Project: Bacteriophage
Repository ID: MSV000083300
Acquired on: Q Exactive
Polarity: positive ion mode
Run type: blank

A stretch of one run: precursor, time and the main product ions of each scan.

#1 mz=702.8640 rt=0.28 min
peak_mz = [466.2298,362.9260,342.1951,226.9519,213.0650,158.9645,157.1072,90.9767]
I = [4,15,4,100,5,53,4,54]

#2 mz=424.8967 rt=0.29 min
peak_mz = [354.0119,349.7181,288.9226,253.9370,220.9347,90.9768]
I = [5,5,31,5,56,100]

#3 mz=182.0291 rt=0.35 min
peak_mz = [176.9807,159.0134,156.9982,144.9975,130.9821,116.9661]
I = [4,100,7,13,18,12]

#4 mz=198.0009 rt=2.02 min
peak_mz = [198.0012,174.9852,64.0542,56.9436]
I = [46,100,5,4]

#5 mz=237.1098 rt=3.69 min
peak_mz = [237.1099,231.9339,213.9230,193.9023,183.9110,112.0672,73.0251]
I = [100,8,29,7,10,6,8]

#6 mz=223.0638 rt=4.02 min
peak_mz = [223.0639,209.0120,208.0883,207.0314,199.9967,194.9910,192.9789,181.1012,179.0858,176.9809,164.8874,91.0574,84.9595,73.0471]
I = [100,9,4,11,15,2,2,10,4,14,2,13,2,5]

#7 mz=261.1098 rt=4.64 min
peak_mz = [261.1101,91.8592]
I = [100,2]

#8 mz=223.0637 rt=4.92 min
peak_mz = [223.0637,209.0103,207.0325,199.9964,194.9908,176.9810,150.1248,91.0573,58.9008]
I = [100,10,13,26,7,26,7,15,6]

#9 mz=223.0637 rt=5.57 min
peak_mz = [223.0638,207.0325,200.9727,199.9964,187.8853,155.9754,149.0233,91.0573,84.9600]
I = [100,17,10,13,12,13,21,11,7]

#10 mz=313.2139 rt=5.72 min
peak_mz = [313.2139,306.3336,279.7894,266.9136,248.9012,192.9111,182.9547,174.8985,135.0028,84.9599,60.0070]
I = [100,6,7,16,25,14,7,7,6,12,5]

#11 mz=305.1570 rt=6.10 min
peak_mz = [305.1572,289.7324,113.9093,96.1079,90.9764]
I = [100,7,6,5,19]

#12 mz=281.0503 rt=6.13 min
peak_mz = [281.0518,266.9989,145.9498,91.0575,82.9454,73.0469]
I = [77,100,34,67,43,37]
